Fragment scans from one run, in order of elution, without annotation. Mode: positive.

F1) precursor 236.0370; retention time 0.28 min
89.983;110 97.010;138 120.036;146 123.968;106 125.002;711 136.953;219 139.019;102 144.959;106 149.962;122 152.994;248 153.025;118 159.002;126 167.970;102 176.984;1000 177.049;195 177.989;211 188.928;106 193.988;207 194.998;187 208.999;203 209.010;219 222.988;146

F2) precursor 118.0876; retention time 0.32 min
94.067;52 116.270;65 118.086;1000

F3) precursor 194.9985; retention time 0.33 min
77.051;94 88.912;114 97.007;119 107.044;109 117.958;129 124.998;203 125.964;153 131.994;163 135.045;1000 136.048;243 138.068;282 139.111;183 139.980;168 149.071;188 155.973;129 167.049;134 167.968;64 172.954;124 173.983;139 178.073;124 184.957;178 190.966;59

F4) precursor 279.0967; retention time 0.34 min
100.967;106 121.028;105 136.951;215 148.990;218 149.024;736 153.954;174 154.966;120 158.974;115 173.052;126 176.984;1000 177.992;111 179.001;464 194.992;250 195.999;153 196.006;138 197.009;142 202.992;176 219.057;461 233.918;95 236.033;103 238.058;105 279.093;939

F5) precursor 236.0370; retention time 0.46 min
97.004;188 117.955;157 118.943;178 120.959;223 125.002;640 132.995;315 135.970;305 136.954;289 148.987;629 149.018;203 152.995;340 153.042;162 153.956;568 154.963;391 158.972;279 172.003;162 176.985;1000 193.047;315 195.045;254 196.023;173 197.016;239 208.016;167

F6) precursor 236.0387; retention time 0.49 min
90.953;179 125.001;1000 125.026;185 125.966;168 131.000;293 133.066;212 134.973;245 135.970;380 136.949;386 148.988;739 153.954;288 162.010;217 165.978;196 175.022;337 176.983;766 179.003;293 193.030;370 193.047;168 194.993;875 220.051;190 222.082;179 224.986;163

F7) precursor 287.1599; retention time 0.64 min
83.061;235 84.056;235 93.058;252 110.071;731 111.072;294 111.082;311 122.928;277 124.026;134 133.101;269 134.101;286 140.071;227 146.173;185 156.077;1000 156.154;286 164.061;193 168.063;227 182.091;277 183.094;151 202.103;269 262.079;227 270.114;126 270.127;210

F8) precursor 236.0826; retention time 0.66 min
84.083;12 133.016;17 133.034;11 149.011;1000 149.040;33 150.014;129 151.009;44 151.951;22 162.043;646 162.075;21 163.045;63 164.038;40 176.059;597 176.091;17 176.107;19 177.062;147 178.062;81 192.051;16 192.088;33 192.098;14 194.070;12 199.106;10

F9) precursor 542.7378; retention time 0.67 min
134.019;173 162.076;185 175.114;767 185.031;197 198.123;209 204.089;225 212.849;1000 212.857;968 222.032;233 227.124;157 236.081;341 261.039;301 291.973;165 298.984;289 300.096;277 301.009;566 310.816;245 310.836;426 312.822;181 323.137;233 343.186;173 395.924;241

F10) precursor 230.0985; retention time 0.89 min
82.066;45 94.048;39 96.080;67 100.020;109 102.054;41 121.075;54 127.034;932 128.038;46 140.069;58 142.081;77 143.026;82 158.081;63 167.078;64 168.067;42 169.093;54 171.023;49 172.058;372 185.096;71 186.075;1000 186.106;383 186.125;66 187.132;70

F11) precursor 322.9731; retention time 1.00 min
107.952;325 108.957;296 112.052;782 125.961;368 134.975;414 136.952;279 151.977;785 160.954;549 175.944;273 177.955;718 177.990;712 178.963;419 188.987;339 203.971;644 205.948;422 205.991;581 206.955;589 223.962;1000 224.967;689 231.966;586 232.968;535 277.971;595

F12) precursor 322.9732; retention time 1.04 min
84.043;231 97.029;1000 108.960;283 125.973;341 130.052;358 130.086;312 134.974;937 151.977;457 177.993;642 178.966;578 188.988;439 193.953;324 203.976;619 206.957;295 221.981;312 223.964;410 229.977;324 231.967;509 247.121;272 277.970;538 306.118;405 321.129;566

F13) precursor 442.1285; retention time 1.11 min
97.028;381 98.032;21 113.017;20 113.036;23 118.087;1000 119.090;80 123.050;23 151.062;61 152.058;21 203.083;29 213.015;145 247.053;20 273.076;20 280.105;22 290.094;23 325.046;195 325.062;29 326.040;35 379.143;123 380.154;40 397.154;260 398.160;62

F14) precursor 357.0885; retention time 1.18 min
127.031;101 154.141;83 165.051;91 168.059;64 173.069;56 181.066;84 200.085;57 201.095;54 207.062;147 223.080;64 252.082;56 253.064;264 254.025;69 254.067;84 279.151;70 295.088;154 312.117;62 312.139;1000 312.178;158 313.092;141 313.135;110 313.141;166

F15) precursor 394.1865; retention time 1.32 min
86.060;1000 86.093;310 94.070;278 124.076;722 148.057;302 149.065;294 150.057;778 152.070;762 158.129;310 162.075;437 198.080;389 207.208;294 208.058;381 213.089;405 215.103;405 218.073;325 222.073;357 310.136;611 310.149;389 340.156;571 349.156;278 358.157;659

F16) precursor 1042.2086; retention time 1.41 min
136.062;58 348.069;1000 348.130;25 349.072;127 350.071;12 350.082;11 695.136;164 695.193;13 695.220;12 696.136;44 697.139;14 1042.193;22

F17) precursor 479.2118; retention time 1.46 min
98.060;237 121.078;198 183.159;229 184.086;458 185.140;198 198.067;206 218.872;206 226.147;198 230.095;1000 230.115;237 232.107;244 233.112;595 233.141;244 246.088;198 256.128;229 271.137;267 307.039;359 335.976;198 363.117;214 372.837;198 396.180;206 442.539;275

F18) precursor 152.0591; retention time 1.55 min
94.043;278 97.980;103 107.047;222 109.092;262 112.107;214 112.118;111 123.089;278 128.046;119 134.053;87 135.031;246 137.028;182 150.018;262 152.060;1000

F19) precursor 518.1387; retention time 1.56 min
99.059;229 137.044;209 152.059;229 171.965;203 173.091;183 175.020;209 179.026;216 193.040;209 195.026;209 210.059;268 214.043;196 233.113;1000 249.810;190 267.143;196 280.826;196 287.047;183 335.081;190 362.910;216 363.902;340 475.329;203 477.166;203 518.133;261

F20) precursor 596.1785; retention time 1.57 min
97.025;139 145.039;76 152.058;1000 152.078;128 153.063;104 189.006;65 202.985;72 216.089;65 232.086;117 233.115;372 233.134;61 247.008;70 294.899;63 306.971;74 364.064;859 365.067;139 366.075;124 373.973;67 402.017;122 403.074;65 437.978;63 438.995;100

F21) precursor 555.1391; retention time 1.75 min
94.066;291 121.073;123 140.008;134 190.988;202 204.020;188 211.013;123 222.031;360 232.109;274 250.117;418 251.123;164 268.128;175 282.061;123 287.054;421 297.052;171 300.990;171 310.070;182 315.038;243 333.068;322 345.128;127 444.092;1000 446.101;185 458.117;137

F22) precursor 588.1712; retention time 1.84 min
94.066;279 187.086;289 196.037;340 232.111;371 249.038;523 250.121;568 268.131;655 276.048;355 292.036;650 322.057;335 323.047;305 404.103;310 421.099;492 433.075;513 553.146;1000 553.173;289 553.197;289 570.149;640 570.163;447 571.155;701 572.164;305 588.169;386

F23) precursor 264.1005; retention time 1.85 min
110.074;309 116.077;336 119.020;309 121.079;682 131.057;364 135.055;782 138.081;509 154.103;373 154.969;518 158.030;482 159.043;300 164.946;309 176.040;691 176.985;764 186.102;300 192.139;327 203.101;336 222.139;300 223.000;436 223.025;382 246.992;300 262.108;1000

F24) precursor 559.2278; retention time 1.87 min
94.065;230 121.075;323 122.060;37 122.077;52 123.069;56 130.049;166 139.088;51 175.015;44 232.106;144 233.101;48 250.119;752 250.144;60 251.122;152 252.115;36 268.129;1000 268.170;39 269.131;72 274.094;42 290.115;177 290.134;80 291.091;38 429.098;38

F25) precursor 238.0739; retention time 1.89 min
79.063;322 84.039;443 89.939;296 96.064;330 109.076;261 111.033;244 118.943;270 134.957;252 134.989;443 135.969;287 136.954;1000 144.094;252 144.961;296 152.998;609 156.000;461 165.121;304 175.115;252 176.978;400 177.989;296 192.063;330 197.009;748 236.098;313

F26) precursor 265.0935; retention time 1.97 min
108.954;248 121.074;1000 129.063;241 130.042;241 130.060;213 130.069;255 136.952;277 161.969;213 164.984;617 166.063;298 178.036;305 182.043;369 193.988;241 197.021;270 200.056;234 202.055;241 202.120;213 223.013;220 226.967;270 232.106;589 248.124;291 250.078;234

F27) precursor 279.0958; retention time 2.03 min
90.948;88 121.026;102 136.953;121 148.989;115 149.023;1000 150.033;74 153.958;189 158.980;74 159.967;106 159.979;101 167.038;111 173.048;78 176.983;369 176.998;153 178.999;174 191.001;142 194.996;210 197.014;98 202.998;132 203.013;122 204.014;91 205.015;116

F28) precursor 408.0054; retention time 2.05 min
141.954;222 151.976;345 161.962;317 162.969;479 179.970;408 180.975;331 190.962;208 205.006;194 207.967;796 208.973;246 225.977;1000 248.992;208 250.118;349 287.943;197 290.976;616 307.983;690 307.992;651 308.989;774 309.050;162 325.992;672 326.026;373 368.040;187

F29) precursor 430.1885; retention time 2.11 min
84.045;169 130.048;134 136.065;320 137.072;313 147.066;92 186.096;104 220.879;87 231.070;89 238.118;87 248.103;104 249.086;184 249.120;87 250.089;124 250.102;94 252.082;112 266.111;1000 267.116;206 284.059;104 329.192;97 395.211;94 414.199;89 430.188;821

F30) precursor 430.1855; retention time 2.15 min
92.049;91 120.044;174 130.053;68 136.064;124 137.072;456 147.092;95 153.042;85 175.087;261 176.088;64 203.081;85 248.099;71 248.103;119 248.107;83 249.079;95 249.091;130 249.102;85 250.119;96 266.114;995 266.141;78 267.111;146 367.142;70 430.179;1000

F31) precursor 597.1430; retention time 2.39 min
136.076;132 137.079;215 160.023;132 165.064;124 169.986;169 182.083;322 225.880;161 236.971;149 248.019;215 254.013;442 267.046;141 277.031;211 296.041;132 363.041;136 371.073;211 372.079;442 379.118;132 415.097;128 417.066;1000 468.337;157 560.912;169 597.137;207

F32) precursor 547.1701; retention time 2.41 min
119.056;327 160.938;354 176.034;318 177.108;327 230.047;336 251.060;282 267.076;464 305.163;282 307.033;282 322.098;1000 357.118;318 364.112;364 367.091;873 367.102;700 372.071;509 374.971;400 383.090;291 399.067;273 417.078;482 419.065;436 433.084;345 507.744;300

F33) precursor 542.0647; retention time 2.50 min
113.038;369 202.977;363 203.969;376 220.983;586 238.973;669 239.980;401 243.980;306 255.973;401 256.985;548 257.991;261 275.992;325 285.982;369 295.987;624 296.994;274 315.994;433 317.006;605 334.007;1000 370.001;490 428.023;242 430.042;554 453.023;325 542.063;522

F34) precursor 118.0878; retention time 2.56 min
77.897;23 96.415;38 118.086;1000

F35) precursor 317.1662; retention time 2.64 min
92.051;151 103.056;162 118.088;180 129.056;127 129.067;130 129.077;130 130.064;493 144.076;356 147.983;134 157.080;151 163.127;148 170.083;120 171.092;831 171.112;331 172.098;1000 172.110;243 173.110;169 183.080;123 188.106;137 188.116;310 188.127;116 225.889;120

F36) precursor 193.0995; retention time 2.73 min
84.045;142 86.000;44 91.056;128 105.070;84 106.917;44 107.052;1000 108.052;53 109.063;97 110.035;58 110.066;84 125.002;292 130.067;128 133.065;234 134.898;71 135.043;677 135.821;40 136.049;150 162.074;71 164.029;102 171.071;75 176.067;97 191.139;44

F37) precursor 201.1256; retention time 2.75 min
84.956;496 90.948;277 102.957;252 102.970;252 107.950;252 113.962;445 134.978;260 136.954;462 139.053;311 143.027;244 144.967;294 148.974;428 148.991;706 149.017;420 150.970;521 150.987;269 154.961;571 156.028;269 159.970;1000 176.978;269 176.988;580 179.002;294

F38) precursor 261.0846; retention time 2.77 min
95.061;167 99.948;248 114.976;200 141.954;224 147.077;1000 153.955;224 159.971;209 159.982;167 161.012;171 163.984;167 165.992;167 172.080;157 176.985;286 177.004;152 177.982;414 178.993;448 191.005;276 194.993;433 196.004;171 204.996;157 217.987;162 220.031;300

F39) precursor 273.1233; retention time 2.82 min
94.052;422 96.089;380 104.946;408 108.058;493 128.035;1000 132.979;380 140.053;422 148.985;380 149.018;479 158.108;479 167.080;451 170.082;521 170.913;394 171.090;507 172.142;408 174.988;915 195.102;803 196.079;549 205.973;507 214.070;746 214.936;451 271.159;394

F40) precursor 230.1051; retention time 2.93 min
86.055;207 97.025;195 98.064;348 110.060;183 124.037;165 132.054;195 147.951;189 160.046;220 163.023;165 166.963;177 168.023;183 172.993;165 176.988;165 182.078;323 183.086;171 193.068;256 194.079;1000 194.097;262 194.114;201 214.088;171 214.113;220 217.059;201

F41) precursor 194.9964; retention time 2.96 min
95.047;69 106.080;53 107.045;303 116.863;48 122.038;133 123.837;43 135.048;1000 135.071;138 135.963;122 136.050;436 137.074;112 138.076;186 139.134;69 142.018;53 143.925;101 151.192;53 152.110;165 161.084;154 164.991;144 166.035;133

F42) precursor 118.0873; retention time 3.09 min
71.793;29 98.059;143 118.086;1000

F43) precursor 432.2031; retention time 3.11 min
84.045;69 92.050;37 104.049;46 121.076;500 121.103;25 122.079;37 130.050;29 137.071;83 138.074;23 186.103;86 187.087;127 205.096;17 232.109;314 232.136;23 233.093;29 233.107;41 233.123;17 250.119;1000 250.150;84 251.123;120 266.114;199 430.187;76

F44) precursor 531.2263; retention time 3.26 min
84.044;52 92.049;31 109.077;14 129.066;12 130.050;67 137.071;199 138.075;16 147.094;18 175.087;108 176.089;12 203.081;108 221.096;24 248.102;57 249.087;50 249.118;12 266.113;1000 266.145;49 266.168;17 267.116;135 267.152;15 268.115;10

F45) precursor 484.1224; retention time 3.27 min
86.058;211 150.089;183 160.065;166 175.087;183 195.974;160 196.019;189 198.886;154 199.074;234 203.080;274 221.000;337 221.986;160 227.918;160 250.093;160 266.115;1000 267.116;286 297.138;211 306.108;154 318.017;154 337.959;189 355.084;246 409.975;160 472.896;189

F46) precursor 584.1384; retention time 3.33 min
121.053;283 131.975;319 240.040;259 256.034;374 265.028;482 266.112;518 266.175;271 284.036;789 293.052;253 336.044;289 338.041;277 402.057;325 402.079;307 419.092;295 421.103;301 440.086;259 447.087;337 449.078;337 450.066;271 450.082;572 567.120;301 584.140;1000

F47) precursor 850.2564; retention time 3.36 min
246.097;124 249.083;235 266.115;1000 266.133;283 267.108;175 268.126;183 312.034;147 338.045;594 339.052;139 365.065;131 370.983;143 402.064;131 427.030;151 439.084;147 449.076;395 521.009;135 584.100;171 584.131;996 585.132;514 585.151;709 586.149;295 587.137;283

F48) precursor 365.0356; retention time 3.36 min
92.049;254 133.036;262 136.044;278 136.070;421 137.072;254 143.056;254 147.113;341 152.059;437 164.987;262 173.987;278 176.026;254 190.987;254 198.998;254 199.967;270 203.122;286 207.005;254 215.992;452 224.169;262 244.017;270 254.037;254 266.113;1000 336.044;405

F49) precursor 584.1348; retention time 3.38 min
122.068;550 136.117;567 142.944;583 155.977;817 157.005;633 203.078;900 216.016;600 232.025;850 256.022;567 257.904;867 276.041;567 279.004;683 321.034;700 330.927;617 371.859;600 402.060;1000 402.076;700 420.105;717 441.085;683 567.129;683 568.141;850 584.134;633

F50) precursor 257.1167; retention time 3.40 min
81.074;254 84.043;822 98.983;263 101.068;263 120.042;254 128.069;220 129.070;229 140.071;254 144.067;254 156.997;305 166.084;229 176.095;280 176.984;1000 190.972;229 191.099;237 193.030;237 200.038;237 216.915;288 219.103;356 237.086;365 239.111;271 255.070;237

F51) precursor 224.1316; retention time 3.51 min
91.054;741 93.074;169 103.051;260 105.046;93 119.048;198 121.029;82 121.066;1000 121.081;155 122.060;73 130.049;96 132.965;85 135.024;82 136.954;79 163.040;85 165.057;501 165.070;76 166.057;362 170.039;79 203.153;99 206.085;82 222.111;87 224.129;545

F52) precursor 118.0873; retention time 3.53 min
105.038;123 118.088;1000

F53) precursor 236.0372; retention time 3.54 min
125.002;896 132.987;290 135.973;337 136.956;166 139.112;181 145.142;171 148.022;301 148.044;161 153.027;166 158.975;316 162.968;181 163.005;166 174.986;161 175.121;166 176.985;736 177.979;181 180.984;171 189.956;161 193.029;368 194.997;1000 205.084;192 234.220;197

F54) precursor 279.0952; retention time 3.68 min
106.977;74 136.952;288 148.991;218 149.023;952 153.957;246 154.078;100 158.971;78 162.970;74 165.995;177 176.983;843 178.998;118 194.996;251 197.009;126 200.002;78 202.995;131 203.004;150 205.016;97 219.034;78 219.057;169 236.047;77 238.048;147 279.092;1000

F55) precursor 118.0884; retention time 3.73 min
106.095;24 118.086;1000

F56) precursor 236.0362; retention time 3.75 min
89.962;160 106.990;134 125.003;911 125.006;1000 126.979;115 135.969;186 148.988;126 153.000;119 153.962;253 154.957;123 168.073;123 171.119;115 173.170;138 175.016;182 176.985;721 181.004;138 193.030;257 194.003;115 194.995;469 197.016;141 214.019;115 218.096;119

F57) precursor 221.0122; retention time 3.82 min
114.955;331 114.963;269 118.038;215 122.040;261 123.087;285 131.973;238 136.053;446 136.952;1000 136.967;300 141.036;246 152.027;238 153.964;500 153.975;246 159.972;338 161.096;300 162.958;238 163.025;285 163.040;315 177.067;254 177.987;231 178.973;223 180.980;423

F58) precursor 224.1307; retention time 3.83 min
90.045;119 91.051;394 91.059;287 93.069;889 95.058;217 102.048;123 105.045;164 107.086;115 117.960;135 119.048;496 119.071;135 121.063;873 143.038;123 150.979;156 165.052;1000 165.068;213 165.082;123 173.987;123 181.049;148 191.004;131 191.090;119 224.133;861

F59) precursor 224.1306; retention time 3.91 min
83.009;146 85.017;104 89.938;100 91.056;368 92.058;107 93.072;732 94.071;186 95.053;232 101.023;111 105.045;121 107.050;100 119.048;314 121.067;296 132.970;100 134.999;168 149.019;214 159.064;107 165.055;1000 165.068;143 166.059;303 184.986;111 224.132;539

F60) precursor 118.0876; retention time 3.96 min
72.940;121 82.017;84 93.070;121 96.939;100 98.987;130 118.084;1000

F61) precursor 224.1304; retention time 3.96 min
79.053;122 91.054;995 93.070;383 93.082;158 103.052;189 114.056;168 119.047;286 120.051;179 120.101;184 121.067;1000 122.068;143 141.016;133 163.050;173 165.040;255 165.050;939 165.067;383 165.074;373 166.051;179 170.075;158 207.082;153 209.085;133 222.112;265

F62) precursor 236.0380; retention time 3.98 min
79.000;259 86.061;449 117.065;197 117.993;197 124.998;340 125.008;401 135.966;313 135.973;313 136.950;231 139.033;231 144.980;245 153.983;184 166.999;463 167.025;231 167.048;184 169.021;190 176.982;1000 177.006;197 177.977;190 188.068;218 193.026;823 218.062;190

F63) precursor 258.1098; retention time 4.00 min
95.027;111 106.961;76 112.051;1000 113.052;71 113.962;79 136.053;84 157.973;74 159.966;155 163.078;71 165.082;76 166.084;99 176.987;227 177.002;244 177.979;214 190.968;71 198.003;133 201.997;133 203.005;130 203.974;79 226.892;96 230.958;81 234.958;74
